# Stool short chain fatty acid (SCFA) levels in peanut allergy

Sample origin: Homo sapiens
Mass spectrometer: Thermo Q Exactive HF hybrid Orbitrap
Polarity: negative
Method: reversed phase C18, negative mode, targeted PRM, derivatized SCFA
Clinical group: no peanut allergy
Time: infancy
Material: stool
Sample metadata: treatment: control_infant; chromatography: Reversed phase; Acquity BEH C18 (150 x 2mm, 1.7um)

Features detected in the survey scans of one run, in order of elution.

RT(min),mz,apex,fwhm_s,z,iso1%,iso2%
4.12,321.943,2.1e4,13,-,-,-
4.12,492.807,1.8e4,16,-,-,-
4.12,266.873,1.7e4,12,-,-,-
4.12,435.895,1.5e4,14,-,-,-
4.12,420.825,1.4e4,6,-,-,-
4.12,161.925,1.1e4,9,-,-,-
4.12,199.939,1.0e4,2,-,-,-
4.12,186.892,9.2e3,4,-,-,-
4.12,411.856,8.9e3,2,-,-,-
4.12,398.887,2.8e4,14,-,-,-
4.12,437.849,2.6e4,30,-,-,-
4.12,255.951,2.3e4,64,-,-,-
4.12,257.820,2.0e4,14,-,-,-
4.12,247.963,1.8e4,41,-,-,-
4.12,315.864,1.7e4,28,-,-,-
4.12,418.847,1.7e4,11,-,-,-
4.12,351.901,1.5e4,42,-,-,-
4.12,291.866,1.5e4,32,-,-,-
4.12,228.960,1.2e4,22,-,-,-
4.12,237.908,1.1e4,24,-,-,-
4.12,374.847,1.1e4,7,-,-,-
4.12,417.848,1.1e4,2,-,-,-
4.12,451.846,1.0e4,1,-,-,-
4.12,346.866,9.8e3,2,-,-,-
4.12,189.889,8.5e3,3,-,-,-
4.13,174.997,1.6e4,4,-,-,-
4.13,321.904,1.5e4,18,-,-,-
4.13,415.867,1.3e4,29,-,-,-
4.13,261.915,1.2e4,18,-,-,-
4.13,309.880,1.1e4,23,-,-,-
4.13,411.894,2.6e4,28,-,-,-
4.13,464.879,2.0e4,14,-,-,-
4.13,289.891,1.9e4,10,-,-,-
4.13,329.908,1.3e4,13,-,-,-
4.13,295.906,1.2e4,13,-,-,-
4.13,229.953,9.7e3,9,-,-,-
4.13,361.890,8.1e3,2,-,-,-
4.14,489.831,1.4e4,21,-,-,-
4.14,345.865,1.0e4,7,-,-,-
4.14,388.892,1.8e4,29,-,-,-
4.14,213.888,1.6e4,18,-,-,-
4.14,276.923,1.3e4,3,-,-,-
4.14,300.910,1.0e4,2,-,-,-
4.14,219.845,9.7e3,4,-,-,-
4.14,169.086,9.5e3,2,-,-,-
4.14,228.994,9.1e3,4,-,-,-
4.14,469.871,6.9e3,3,-,-,-
4.14,269.907,1.8e4,30,-,-,-
4.14,377.858,1.5e4,20,-,-,-
4.14,363.870,1.3e4,5,-,-,-
4.14,323.901,1.3e4,21,-,-,-
4.14,211.908,1.2e4,12,-,-,-
4.14,180.930,1.1e4,8,-,-,-
4.14,332.923,9.8e3,8,-,-,-
4.14,199.002,9.7e3,3,-,-,-
4.14,282.880,8.6e3,2,-,-,-
4.14,433.838,8.0e3,2,-,-,-
4.15,405.877,2.1e4,29,-,-,-
4.15,353.857,1.3e4,8,-,-,-
4.15,239.015,9.4e3,5,-,-,-
4.15,169.907,9.2e3,6,-,-,-
4.15,263.916,7.7e3,2,-,-,-
4.15,241.892,1.8e4,23,-,-,-
4.15,367.816,9.6e3,3,-,-,-
4.15,155.071,8.1e3,3,-,-,-
4.15,222.906,7.9e3,1,-,-,-
4.15,393.895,7.7e3,3,-,-,-
4.16,190.949,9.5e3,2,-,-,-
4.16,399.921,2.4e4,14,-,-,-
4.16,339.885,1.4e4,34,-,-,-
4.17,343.868,2.2e4,54,-,-,-
4.17,369.844,7.3e3,4,-,-,-
4.17,402.899,1.1e4,22,-,-,-
4.17,240.903,9.5e3,6,-,-,-
4.17,264.873,9.1e3,5,-,-,-
4.17,187.934,8.5e3,3,-,-,-
4.17,358.811,8.2e3,4,-,-,-
4.18,237.898,8.2e3,7,-,-,-
4.18,155.031,8.1e3,3,-,-,-
4.18,234.934,1.3e4,45,-,-,-
4.18,218.970,1.1e4,24,-,-,-
4.18,355.894,1.1e4,38,-,-,-
4.18,199.939,9.1e3,5,-,-,-
4.18,186.892,7.8e3,1,-,-,-
4.18,231.854,7.0e3,2,-,-,-
4.19,417.926,1.3e4,12,-,-,-
4.19,345.895,9.1e3,4,-,-,-
4.19,169.050,7.9e3,3,-,-,-
4.19,235.963,2.4e4,10,-,-,-
4.19,235.991,2.3e4,8,-,-,-
4.19,207.984,1.6e4,9,-,-,-
4.19,154.928,9.4e3,3,-,-,-
4.19,199.097,6.6e3,4,-,-,-
4.19,159.886,6.1e3,3,-,-,-
4.20,302.900,2.7e4,101,-,-,-
4.20,232.945,1.8e4,127,-,-,-
4.20,166.014,1.2e4,6,-,-,-
4.20,192.971,1.1e4,22,-,-,-
4.20,386.863,1.1e4,9,-,-,-
4.20,277.937,8.3e3,2,-,-,-
